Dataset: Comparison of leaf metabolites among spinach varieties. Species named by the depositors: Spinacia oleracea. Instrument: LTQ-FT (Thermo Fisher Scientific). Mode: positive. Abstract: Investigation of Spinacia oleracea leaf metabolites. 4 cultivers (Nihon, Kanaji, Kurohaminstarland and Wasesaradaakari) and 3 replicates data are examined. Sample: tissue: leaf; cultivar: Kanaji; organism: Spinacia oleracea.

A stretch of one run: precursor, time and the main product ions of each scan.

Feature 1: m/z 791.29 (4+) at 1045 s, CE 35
mz_array = np.array([757.06, 768.10, 770.94, 775.41, 951.55, 963.59, 994.69, 1000.15, 1000.92, 1010.98])
intensity_array = np.array([0.130, 0.124, 0.258, 1.000, 0.286, 0.310, 0.186, 0.200, 0.174, 0.216])

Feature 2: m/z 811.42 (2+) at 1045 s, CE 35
mz_array = np.array([666.10, 680.08, 680.97, 722.62, 736.26, 736.98, 788.10, 793.16, 1164.49, 1165.48])
intensity_array = np.array([0.242, 0.844, 0.155, 0.228, 0.834, 1.000, 0.290, 0.113, 0.232, 0.183])

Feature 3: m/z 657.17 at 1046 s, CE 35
mz_array = np.array([333.09, 441.23, 494.96])
intensity_array = np.array([1.000, 0.182, 0.477])

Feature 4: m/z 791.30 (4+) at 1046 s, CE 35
mz_array = np.array([768.32, 770.77, 775.34, 951.44, 963.76, 1000.12, 1000.73, 1005.24, 1006.35, 1010.74])
intensity_array = np.array([0.152, 0.264, 1.000, 0.318, 0.346, 0.151, 0.245, 0.148, 0.142, 0.213])

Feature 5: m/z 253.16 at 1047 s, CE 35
mz_array = np.array([123.37, 127.19, 181.60, 189.07, 197.38, 207.13, 225.28, 232.91, 235.17, 244.44])
intensity_array = np.array([0.228, 0.226, 0.203, 0.231, 0.566, 0.564, 0.363, 0.170, 1.000, 0.506])

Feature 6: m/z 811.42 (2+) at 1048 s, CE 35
mz_array = np.array([666.24, 680.23, 680.99, 722.91, 736.82, 737.50, 788.32, 793.69, 1164.58, 1165.53])
intensity_array = np.array([0.146, 0.531, 0.158, 0.149, 1.000, 0.233, 0.156, 0.108, 0.096, 0.183])

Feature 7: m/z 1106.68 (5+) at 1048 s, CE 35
mz_array = np.array([1077.52, 1079.88, 1302.70, 1311.59, 1349.80, 1353.85, 1354.48, 1445.30, 1446.04, 1478.37])
intensity_array = np.array([0.130, 0.124, 0.142, 0.409, 0.136, 0.784, 0.778, 1.000, 0.192, 0.585])

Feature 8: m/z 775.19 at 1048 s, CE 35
mz_array = np.array([319.18, 478.86, 481.05, 515.93, 613.11, 624.41, 657.20, 662.33, 727.87, 759.98])
intensity_array = np.array([1.000, 0.365, 0.409, 0.136, 0.140, 0.143, 0.214, 0.154, 0.210, 0.363])

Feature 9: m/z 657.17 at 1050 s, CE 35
mz_array = np.array([333.15, 441.27, 460.27, 481.29, 494.90, 536.27, 629.36])
intensity_array = np.array([1.000, 0.124, 0.035, 0.132, 0.473, 0.042, 0.031])

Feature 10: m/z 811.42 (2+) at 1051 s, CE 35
mz_array = np.array([666.20, 680.24, 681.01, 722.89, 736.75, 737.48, 788.51, 793.66, 1164.56, 1165.48])
intensity_array = np.array([0.128, 0.635, 0.165, 0.186, 1.000, 0.304, 0.243, 0.109, 0.112, 0.173])

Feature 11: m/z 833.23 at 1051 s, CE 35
mz_array = np.array([332.10, 347.11, 508.90, 670.93])
intensity_array = np.array([0.083, 1.000, 0.464, 0.270])

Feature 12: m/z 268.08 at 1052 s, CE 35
mz_array = np.array([222.06, 249.90])
intensity_array = np.array([1.000, 0.734])

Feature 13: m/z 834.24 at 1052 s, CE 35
mz_array = np.array([332.15, 347.11, 348.19, 508.93, 510.09, 670.91, 672.00, 695.94, 752.31, 802.60])
intensity_array = np.array([0.137, 1.000, 0.680, 0.368, 0.396, 0.079, 0.376, 0.129, 0.084, 0.157])

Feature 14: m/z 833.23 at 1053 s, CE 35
mz_array = np.array([332.13, 347.09, 508.92, 670.83])
intensity_array = np.array([0.115, 1.000, 0.417, 0.293])

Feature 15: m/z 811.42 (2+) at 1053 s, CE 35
mz_array = np.array([666.13, 680.30, 722.82, 736.77, 737.37, 788.51, 793.58, 1164.50, 1165.46, 1222.54])
intensity_array = np.array([0.128, 0.630, 0.151, 1.000, 0.246, 0.236, 0.103, 0.089, 0.160, 0.082])

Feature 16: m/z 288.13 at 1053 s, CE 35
mz_array = np.array([95.21, 112.27, 138.18, 177.13, 270.09])
intensity_array = np.array([0.411, 1.000, 0.413, 0.934, 0.485])

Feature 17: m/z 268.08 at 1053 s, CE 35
mz_array = np.array([222.08, 250.02])
intensity_array = np.array([1.000, 0.698])

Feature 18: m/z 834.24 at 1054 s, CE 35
mz_array = np.array([332.08, 333.09, 347.09, 348.20, 508.91, 510.03, 670.63, 671.86, 752.51, 802.42])
intensity_array = np.array([0.135, 0.063, 1.000, 0.872, 0.365, 0.432, 0.126, 0.392, 0.089, 0.150])

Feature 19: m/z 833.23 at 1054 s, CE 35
mz_array = np.array([332.08, 347.10, 509.01, 670.84])
intensity_array = np.array([0.104, 1.000, 0.457, 0.286])

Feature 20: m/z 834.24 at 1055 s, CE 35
mz_array = np.array([332.12, 333.18, 347.09, 348.17, 508.97, 510.04, 670.82, 671.84, 752.37, 802.37])
intensity_array = np.array([0.168, 0.139, 1.000, 0.934, 0.239, 0.526, 0.101, 0.405, 0.076, 0.072])

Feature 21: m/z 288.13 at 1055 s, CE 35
mz_array = np.array([95.22, 112.24, 138.15, 177.13, 270.12])
intensity_array = np.array([0.459, 0.952, 0.411, 1.000, 0.479])

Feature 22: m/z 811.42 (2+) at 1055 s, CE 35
mz_array = np.array([666.22, 680.38, 722.68, 736.75, 737.46, 788.35, 793.57, 1066.45, 1164.63, 1165.53])
intensity_array = np.array([0.166, 0.607, 0.115, 1.000, 0.262, 0.189, 0.104, 0.098, 0.124, 0.168])

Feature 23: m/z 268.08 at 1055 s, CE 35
mz_array = np.array([222.13, 249.96])
intensity_array = np.array([1.000, 0.695])

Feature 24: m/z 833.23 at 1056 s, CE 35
mz_array = np.array([332.11, 347.16, 508.90, 670.85])
intensity_array = np.array([0.128, 1.000, 0.474, 0.306])

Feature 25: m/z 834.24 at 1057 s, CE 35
mz_array = np.array([332.12, 347.14, 348.16, 508.99, 510.02, 671.06, 671.96, 695.94, 752.46, 802.43])
intensity_array = np.array([0.067, 0.875, 1.000, 0.207, 0.506, 0.086, 0.358, 0.074, 0.088, 0.130])

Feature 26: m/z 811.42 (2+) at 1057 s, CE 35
mz_array = np.array([666.27, 680.18, 680.94, 722.78, 736.72, 737.43, 788.44, 793.98, 1165.55, 1222.55])
intensity_array = np.array([0.224, 0.635, 0.174, 0.179, 1.000, 0.476, 0.253, 0.099, 0.227, 0.107])

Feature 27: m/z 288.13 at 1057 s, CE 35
mz_array = np.array([95.21, 112.30, 138.23, 177.10, 270.13])
intensity_array = np.array([0.403, 1.000, 0.435, 0.910, 0.504])

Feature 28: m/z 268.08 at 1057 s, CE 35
mz_array = np.array([222.08, 249.93])
intensity_array = np.array([1.000, 0.656])

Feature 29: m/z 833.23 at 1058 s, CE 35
mz_array = np.array([332.16, 347.14, 509.06, 670.98])
intensity_array = np.array([0.092, 1.000, 0.497, 0.189])

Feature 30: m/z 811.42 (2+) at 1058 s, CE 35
mz_array = np.array([666.23, 680.15, 680.96, 722.98, 736.80, 737.53, 788.54, 1164.66, 1165.55, 1222.55])
intensity_array = np.array([0.149, 0.550, 0.180, 0.155, 1.000, 0.191, 0.220, 0.103, 0.172, 0.092])

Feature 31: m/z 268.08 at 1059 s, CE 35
mz_array = np.array([222.07, 249.94])
intensity_array = np.array([1.000, 0.667])

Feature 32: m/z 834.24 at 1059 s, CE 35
mz_array = np.array([332.17, 347.14, 348.13, 509.04, 510.08, 671.86, 695.94, 802.55, 817.09, 818.04])
intensity_array = np.array([0.240, 1.000, 0.805, 0.318, 0.257, 0.563, 0.199, 0.582, 0.147, 0.199])

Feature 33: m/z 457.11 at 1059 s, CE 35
mz_array = np.array([439.08])
intensity_array = np.array([1.000])

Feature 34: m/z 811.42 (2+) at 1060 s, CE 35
mz_array = np.array([666.34, 680.26, 680.96, 722.73, 728.06, 736.75, 737.48, 788.53, 1066.45, 1165.52])
intensity_array = np.array([0.169, 0.689, 0.231, 0.165, 0.105, 1.000, 0.382, 0.289, 0.119, 0.244])

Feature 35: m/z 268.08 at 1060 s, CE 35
mz_array = np.array([222.11, 249.99])
intensity_array = np.array([1.000, 0.673])

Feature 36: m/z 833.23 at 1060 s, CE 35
mz_array = np.array([317.07, 331.98, 347.19, 508.93, 670.91, 788.86, 790.65, 813.93, 815.30, 821.26])
intensity_array = np.array([0.068, 0.135, 1.000, 0.260, 0.230, 0.056, 0.044, 0.186, 0.091, 0.070])

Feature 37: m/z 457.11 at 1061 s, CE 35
mz_array = np.array([439.07])
intensity_array = np.array([1.000])

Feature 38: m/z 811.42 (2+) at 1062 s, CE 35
mz_array = np.array([666.17, 680.27, 722.67, 736.40, 737.07, 788.49, 793.56, 1066.40, 1164.46, 1165.48])
intensity_array = np.array([0.163, 0.675, 0.150, 0.303, 1.000, 0.246, 0.117, 0.077, 0.086, 0.199])

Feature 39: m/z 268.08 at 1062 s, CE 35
mz_array = np.array([222.11, 249.92])
intensity_array = np.array([1.000, 0.703])

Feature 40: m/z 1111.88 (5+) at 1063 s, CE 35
mz_array = np.array([1302.45, 1318.38, 1328.95, 1343.32, 1357.08, 1361.09, 1439.56, 1445.17, 1446.05, 1478.15])
intensity_array = np.array([0.151, 0.190, 0.293, 0.159, 0.200, 1.000, 0.229, 0.884, 0.355, 0.470])

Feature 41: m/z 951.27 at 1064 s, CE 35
mz_array = np.array([521.04, 752.54, 761.05, 789.16, 821.98, 933.07, 936.70])
intensity_array = np.array([0.274, 0.708, 1.000, 0.345, 0.299, 0.324, 0.708])

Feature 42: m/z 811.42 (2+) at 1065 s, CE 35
mz_array = np.array([680.24, 680.99, 723.03, 736.29, 736.98, 788.45, 793.53, 1164.66, 1165.54, 1222.47])
intensity_array = np.array([0.447, 0.137, 0.143, 0.134, 1.000, 0.180, 0.083, 0.107, 0.142, 0.099])

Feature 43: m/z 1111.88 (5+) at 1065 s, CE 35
mz_array = np.array([612.01, 1083.56, 1329.14, 1343.40, 1361.12, 1361.86, 1444.86, 1445.57, 1446.27, 1478.76])
intensity_array = np.array([0.160, 0.139, 0.156, 0.152, 1.000, 0.320, 0.153, 0.491, 0.343, 0.259])

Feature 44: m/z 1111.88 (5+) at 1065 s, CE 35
mz_array = np.array([1083.48, 1085.36, 1328.97, 1356.55, 1360.85, 1439.29, 1444.66, 1445.38, 1478.17, 1898.15])
intensity_array = np.array([0.182, 0.152, 0.314, 0.093, 1.000, 0.092, 0.199, 0.463, 0.463, 0.156])

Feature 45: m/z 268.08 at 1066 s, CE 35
mz_array = np.array([222.07, 249.95])
intensity_array = np.array([1.000, 0.731])

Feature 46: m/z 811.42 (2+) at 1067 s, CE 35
mz_array = np.array([666.28, 680.14, 680.95, 723.03, 736.73, 737.35, 788.33, 793.68, 1165.49, 1222.58])
intensity_array = np.array([0.235, 0.629, 0.235, 0.203, 1.000, 0.372, 0.162, 0.138, 0.209, 0.118])

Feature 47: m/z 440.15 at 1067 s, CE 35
mz_array = np.array([422.10, 423.14])
intensity_array = np.array([1.000, 0.097])

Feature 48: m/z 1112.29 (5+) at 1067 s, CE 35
mz_array = np.array([1311.63, 1318.72, 1329.01, 1356.61, 1360.88, 1361.55, 1444.73, 1445.45, 1478.14, 1478.96])
intensity_array = np.array([0.209, 0.152, 0.132, 0.182, 1.000, 0.293, 0.301, 0.774, 0.293, 0.229])

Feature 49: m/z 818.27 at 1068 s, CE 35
mz_array = np.array([379.06, 571.10, 590.34, 665.90, 679.77, 736.30, 744.13, 777.70, 786.54, 800.97])
intensity_array = np.array([0.283, 0.145, 0.150, 0.395, 0.392, 0.312, 0.112, 0.421, 1.000, 0.240])

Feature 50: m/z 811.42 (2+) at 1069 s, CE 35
mz_array = np.array([666.19, 680.20, 681.00, 722.70, 736.92, 788.30, 793.58, 1164.52, 1165.47, 1166.57])
intensity_array = np.array([0.100, 0.418, 0.111, 0.118, 1.000, 0.129, 0.105, 0.067, 0.119, 0.061])

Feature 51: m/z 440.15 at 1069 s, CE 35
mz_array = np.array([422.13, 423.11])
intensity_array = np.array([1.000, 0.104])

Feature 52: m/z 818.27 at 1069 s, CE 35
mz_array = np.array([379.18, 572.86, 665.76, 679.84, 687.88, 736.36, 777.78, 786.04, 786.65, 801.16])
intensity_array = np.array([0.263, 0.323, 0.217, 0.979, 0.194, 0.622, 0.506, 0.336, 1.000, 0.219])

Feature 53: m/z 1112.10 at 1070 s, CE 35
mz_array = np.array([611.92, 727.16, 811.78, 812.48, 1008.34, 1056.38, 1083.37, 1085.25, 1088.96, 1092.74])
intensity_array = np.array([0.512, 0.121, 0.162, 0.257, 0.241, 0.189, 1.000, 0.127, 0.174, 0.190])

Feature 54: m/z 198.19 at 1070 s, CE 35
mz_array = np.array([69.24, 81.32, 83.34, 93.17, 95.33, 97.21, 107.25, 121.17, 180.09, 181.20])
intensity_array = np.array([0.465, 0.678, 0.938, 0.586, 0.508, 1.000, 0.708, 0.479, 0.441, 0.579])

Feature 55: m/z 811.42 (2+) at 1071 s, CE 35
mz_array = np.array([666.23, 680.19, 680.95, 722.75, 728.09, 736.75, 737.45, 788.45, 793.53, 1165.54])
intensity_array = np.array([0.155, 0.524, 0.133, 0.135, 0.083, 1.000, 0.292, 0.243, 0.100, 0.167])

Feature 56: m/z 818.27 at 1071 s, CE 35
mz_array = np.array([379.11, 572.86, 665.96, 679.77, 736.33, 777.26, 777.92, 778.52, 786.53, 800.85])
intensity_array = np.array([0.266, 0.273, 0.153, 0.408, 0.851, 0.194, 0.278, 0.143, 1.000, 0.191])

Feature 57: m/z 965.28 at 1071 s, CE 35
mz_array = np.array([883.44, 889.07, 905.20, 922.63, 928.68, 944.33, 947.34, 948.97, 950.00, 952.82])
intensity_array = np.array([0.352, 0.201, 0.351, 0.248, 0.805, 1.000, 0.323, 0.517, 0.922, 0.271])

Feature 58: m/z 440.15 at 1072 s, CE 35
mz_array = np.array([422.12, 423.10])
intensity_array = np.array([1.000, 0.110])

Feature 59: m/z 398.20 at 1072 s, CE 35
mz_array = np.array([183.16, 219.14, 240.77, 258.40, 293.89, 294.90, 339.29, 380.13, 387.66, 388.49])
intensity_array = np.array([0.196, 0.535, 0.211, 0.431, 0.229, 1.000, 0.223, 0.446, 0.398, 0.219])

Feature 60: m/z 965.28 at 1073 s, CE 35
mz_array = np.array([868.94, 903.83, 910.54, 912.91, 928.19, 934.76, 941.59, 947.34, 948.01, 953.30])
intensity_array = np.array([0.423, 0.459, 0.733, 0.251, 0.253, 0.246, 0.307, 0.476, 0.806, 1.000])

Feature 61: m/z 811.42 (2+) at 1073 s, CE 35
mz_array = np.array([666.16, 680.23, 680.96, 722.77, 736.75, 737.45, 788.25, 793.60, 1164.42, 1165.42])
intensity_array = np.array([0.124, 0.489, 0.152, 0.143, 1.000, 0.268, 0.140, 0.102, 0.107, 0.229])

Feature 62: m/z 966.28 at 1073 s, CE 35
mz_array = np.array([414.30, 809.96, 837.47, 867.18, 903.24, 904.14, 944.71, 949.96, 950.67, 953.54])
intensity_array = np.array([0.075, 0.140, 0.052, 0.055, 0.413, 0.174, 0.348, 1.000, 0.070, 0.054])

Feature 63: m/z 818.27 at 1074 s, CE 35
mz_array = np.array([379.03, 590.02, 679.83, 687.32, 736.30, 736.93, 777.82, 786.52, 800.69, 801.33])
intensity_array = np.array([0.144, 0.124, 0.325, 0.157, 0.516, 0.120, 0.207, 1.000, 0.199, 0.197])

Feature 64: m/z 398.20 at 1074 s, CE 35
mz_array = np.array([219.14, 226.72, 236.28, 276.66, 317.25, 345.06, 379.95, 381.29, 389.25, 392.43])
intensity_array = np.array([0.574, 0.356, 0.439, 0.456, 0.467, 0.257, 1.000, 0.367, 0.558, 0.489])

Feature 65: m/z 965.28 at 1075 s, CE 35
mz_array = np.array([465.30, 649.49, 650.90, 792.38, 866.85, 872.32, 911.05, 930.92, 946.86, 950.01])
intensity_array = np.array([0.280, 0.221, 0.334, 0.412, 0.273, 0.338, 0.508, 0.561, 1.000, 0.397])

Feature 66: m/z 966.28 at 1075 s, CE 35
mz_array = np.array([473.81, 804.32, 828.96, 830.15, 833.81, 881.23, 933.48, 937.41, 948.95, 953.43])
intensity_array = np.array([0.463, 0.289, 0.211, 0.176, 0.173, 0.271, 0.870, 0.640, 1.000, 0.572])

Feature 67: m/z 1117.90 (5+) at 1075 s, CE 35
mz_array = np.array([1089.37, 1094.68, 1318.51, 1363.63, 1367.96, 1368.58, 1445.35, 1472.59, 1478.27, 1479.00])
intensity_array = np.array([0.286, 0.147, 0.302, 0.150, 0.943, 0.150, 1.000, 0.161, 0.259, 0.125])

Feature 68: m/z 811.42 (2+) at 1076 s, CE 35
mz_array = np.array([666.21, 679.80, 680.53, 722.81, 728.04, 736.93, 788.46, 1164.48, 1165.49, 1222.60])
intensity_array = np.array([0.100, 0.093, 0.467, 0.101, 0.067, 1.000, 0.161, 0.074, 0.155, 0.070])

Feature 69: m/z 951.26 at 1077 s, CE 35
mz_array = np.array([319.29, 521.58, 637.48, 746.79, 873.97, 891.74, 919.85, 933.52, 935.11, 938.81])
intensity_array = np.array([0.891, 1.000, 0.560, 0.911, 0.465, 0.307, 0.850, 0.475, 0.956, 0.810])

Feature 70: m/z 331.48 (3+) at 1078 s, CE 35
mz_array = np.array([306.85, 316.12, 322.25, 396.74, 402.76, 424.26, 438.44, 447.36, 461.39, 475.37])
intensity_array = np.array([0.067, 0.476, 0.160, 0.090, 0.061, 0.076, 0.123, 0.278, 1.000, 0.209])

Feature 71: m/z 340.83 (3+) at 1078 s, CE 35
mz_array = np.array([325.59, 331.62, 438.40, 447.39, 452.31, 461.35, 475.29])
intensity_array = np.array([0.241, 0.064, 0.076, 0.052, 0.092, 1.000, 0.094])

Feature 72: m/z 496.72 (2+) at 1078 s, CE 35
mz_array = np.array([410.44, 424.18, 424.83, 438.14, 438.76, 447.34, 473.67, 474.32, 482.92, 487.86])
intensity_array = np.array([0.119, 1.000, 0.443, 0.848, 0.443, 0.633, 0.208, 0.081, 0.081, 0.155])

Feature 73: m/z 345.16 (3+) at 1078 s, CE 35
mz_array = np.array([165.05, 311.00, 327.12, 328.43, 330.08, 331.06, 339.03, 466.12, 466.78, 480.44])
intensity_array = np.array([0.238, 0.200, 0.255, 0.626, 1.000, 0.193, 0.319, 0.616, 0.385, 0.974])

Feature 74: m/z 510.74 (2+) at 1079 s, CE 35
mz_array = np.array([424.33, 429.72, 430.35, 438.34, 452.32, 461.25, 461.87, 487.88, 496.89, 501.90])
intensity_array = np.array([0.110, 0.036, 0.030, 1.000, 0.958, 0.314, 0.101, 0.214, 0.056, 0.090])

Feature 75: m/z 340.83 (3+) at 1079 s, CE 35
mz_array = np.array([325.61, 331.63, 396.81, 438.16, 438.90, 447.39, 452.38, 461.36, 475.37])
intensity_array = np.array([0.203, 0.072, 0.032, 0.060, 0.032, 0.034, 0.090, 1.000, 0.086])

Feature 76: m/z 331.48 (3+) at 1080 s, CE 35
mz_array = np.array([306.45, 315.73, 316.36, 322.33, 396.70, 424.14, 438.37, 447.35, 461.37, 475.33])
intensity_array = np.array([0.104, 0.200, 0.327, 0.196, 0.101, 0.090, 0.123, 0.269, 1.000, 0.263])

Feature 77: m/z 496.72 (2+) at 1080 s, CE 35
mz_array = np.array([410.37, 415.92, 424.35, 438.13, 438.76, 447.34, 473.68, 474.35, 482.67, 487.86])
intensity_array = np.array([0.063, 0.045, 1.000, 0.672, 0.243, 0.490, 0.138, 0.057, 0.044, 0.084])

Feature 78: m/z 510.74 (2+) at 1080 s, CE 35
mz_array = np.array([424.42, 429.90, 438.33, 452.33, 461.22, 461.84, 487.92, 496.70, 501.90])
intensity_array = np.array([0.095, 0.051, 1.000, 0.965, 0.325, 0.166, 0.221, 0.031, 0.078])

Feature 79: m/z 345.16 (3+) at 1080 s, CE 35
mz_array = np.array([147.20, 165.11, 166.18, 326.51, 327.27, 328.37, 330.05, 466.48, 480.38, 480.99])
intensity_array = np.array([0.358, 0.333, 0.128, 0.148, 0.543, 0.376, 1.000, 0.378, 0.255, 0.433])

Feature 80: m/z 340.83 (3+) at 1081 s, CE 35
mz_array = np.array([325.56, 331.61, 438.29, 452.30, 461.37, 475.17])
intensity_array = np.array([0.236, 0.057, 0.090, 0.078, 1.000, 0.076])

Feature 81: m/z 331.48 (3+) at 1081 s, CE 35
mz_array = np.array([306.32, 315.74, 316.37, 322.39, 396.69, 424.37, 438.44, 447.39, 461.36, 475.37])
intensity_array = np.array([0.080, 0.221, 0.233, 0.141, 0.098, 0.075, 0.121, 0.253, 1.000, 0.190])

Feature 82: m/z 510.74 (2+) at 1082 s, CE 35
mz_array = np.array([424.21, 424.83, 429.86, 438.34, 447.44, 452.36, 461.39, 487.89, 496.72, 501.65])
intensity_array = np.array([0.041, 0.030, 0.046, 1.000, 0.038, 0.943, 0.475, 0.211, 0.039, 0.062])

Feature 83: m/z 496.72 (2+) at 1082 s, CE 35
mz_array = np.array([410.43, 415.90, 424.21, 424.84, 438.27, 447.36, 473.74, 474.37, 482.76, 487.85])
intensity_array = np.array([0.098, 0.070, 0.770, 0.289, 1.000, 0.500, 0.203, 0.036, 0.058, 0.079])

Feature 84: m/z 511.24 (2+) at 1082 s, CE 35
mz_array = np.array([424.45, 429.88, 438.41, 439.25, 452.38, 453.26, 461.40, 487.88, 496.79, 501.82])
intensity_array = np.array([0.069, 0.044, 0.926, 0.076, 1.000, 0.060, 0.490, 0.170, 0.055, 0.145])

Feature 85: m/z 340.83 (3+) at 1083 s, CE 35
mz_array = np.array([325.67, 331.68, 402.95, 438.42, 452.33, 461.37, 475.21])
intensity_array = np.array([0.198, 0.060, 0.034, 0.095, 0.117, 1.000, 0.078])

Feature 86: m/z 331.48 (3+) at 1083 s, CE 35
mz_array = np.array([306.37, 315.95, 316.63, 322.30, 396.83, 424.04, 437.96, 447.21, 461.34, 475.43])
intensity_array = np.array([0.084, 0.375, 0.095, 0.191, 0.141, 0.090, 0.082, 0.253, 1.000, 0.210])

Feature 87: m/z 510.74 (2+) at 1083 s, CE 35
mz_array = np.array([424.39, 429.90, 438.38, 452.33, 461.20, 461.84, 487.75, 488.40, 501.98])
intensity_array = np.array([0.067, 0.065, 1.000, 0.958, 0.375, 0.127, 0.120, 0.066, 0.089])

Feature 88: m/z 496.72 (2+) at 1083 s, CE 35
mz_array = np.array([410.35, 424.36, 433.28, 438.32, 447.36, 473.70, 474.33, 482.94, 487.84])
intensity_array = np.array([0.086, 1.000, 0.039, 0.911, 0.493, 0.144, 0.056, 0.032, 0.085])

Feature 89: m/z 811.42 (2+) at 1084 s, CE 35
mz_array = np.array([666.34, 680.22, 680.97, 722.94, 736.44, 737.06, 788.42, 1066.46, 1164.49, 1165.49])
intensity_array = np.array([0.194, 0.659, 0.173, 0.223, 0.363, 1.000, 0.207, 0.090, 0.087, 0.198])

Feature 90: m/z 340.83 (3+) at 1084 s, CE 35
mz_array = np.array([325.56, 331.68, 396.90, 402.92, 438.35, 452.31, 461.35, 475.34])
intensity_array = np.array([0.194, 0.065, 0.040, 0.032, 0.085, 0.114, 1.000, 0.070])

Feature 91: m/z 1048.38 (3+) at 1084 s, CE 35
mz_array = np.array([957.69, 992.15, 994.51, 1014.38, 1017.96, 1021.72, 1023.95, 1027.51, 1033.77, 1491.44])
intensity_array = np.array([0.189, 0.233, 0.304, 0.249, 0.613, 0.465, 0.734, 1.000, 0.363, 0.190])

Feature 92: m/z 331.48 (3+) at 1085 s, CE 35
mz_array = np.array([315.67, 316.33, 322.35, 396.66, 424.34, 438.35, 447.35, 461.19, 461.83, 475.17])
intensity_array = np.array([0.239, 0.410, 0.247, 0.118, 0.135, 0.147, 0.399, 1.000, 0.371, 0.199])

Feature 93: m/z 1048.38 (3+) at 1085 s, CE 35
mz_array = np.array([957.41, 994.28, 1014.34, 1017.80, 1020.96, 1021.65, 1023.47, 1027.28, 1033.17, 1378.04])
intensity_array = np.array([0.208, 0.356, 0.358, 0.456, 0.259, 0.329, 0.400, 1.000, 0.189, 0.222])

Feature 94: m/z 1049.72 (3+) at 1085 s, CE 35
mz_array = np.array([994.65, 1002.98, 1014.79, 1015.57, 1018.44, 1021.96, 1024.62, 1028.01, 1034.15, 1436.92])
intensity_array = np.array([0.299, 0.170, 0.164, 0.169, 0.399, 0.362, 0.471, 1.000, 0.333, 0.163])

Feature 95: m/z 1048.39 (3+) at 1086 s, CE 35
mz_array = np.array([994.49, 1012.42, 1014.48, 1017.76, 1021.48, 1023.42, 1024.16, 1027.43, 1033.49, 1378.52])
intensity_array = np.array([0.221, 0.199, 0.219, 0.475, 0.272, 0.361, 0.436, 1.000, 0.214, 0.199])

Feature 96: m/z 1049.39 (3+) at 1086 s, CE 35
mz_array = np.array([994.68, 1014.93, 1018.18, 1018.89, 1021.73, 1023.81, 1024.46, 1027.52, 1028.24, 1034.05])
intensity_array = np.array([0.738, 0.525, 0.568, 0.359, 0.485, 0.326, 0.319, 0.648, 1.000, 0.568])

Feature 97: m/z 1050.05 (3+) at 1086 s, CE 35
mz_array = np.array([995.47, 1015.09, 1016.13, 1018.76, 1022.17, 1022.94, 1024.61, 1028.26, 1034.07, 1034.75])
intensity_array = np.array([0.296, 0.208, 0.159, 0.420, 0.281, 0.173, 0.449, 1.000, 0.205, 0.227])

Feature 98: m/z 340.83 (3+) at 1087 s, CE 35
mz_array = np.array([325.61, 331.72, 396.90, 402.83, 438.31, 447.41, 452.33, 461.38, 475.17, 475.80])
intensity_array = np.array([0.202, 0.082, 0.032, 0.056, 0.095, 0.035, 0.106, 1.000, 0.055, 0.039])

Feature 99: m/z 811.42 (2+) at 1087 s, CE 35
mz_array = np.array([666.13, 680.22, 681.01, 722.93, 736.78, 737.53, 788.47, 793.18, 1165.50, 1222.61])
intensity_array = np.array([0.086, 0.485, 0.147, 0.139, 1.000, 0.241, 0.210, 0.075, 0.183, 0.102])

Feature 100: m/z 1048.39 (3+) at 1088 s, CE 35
mz_array = np.array([994.55, 1008.98, 1014.43, 1017.95, 1021.57, 1023.89, 1027.62, 1033.76, 1436.43, 1491.28])
intensity_array = np.array([0.291, 0.231, 0.198, 0.449, 0.176, 0.498, 1.000, 0.191, 0.188, 0.256])
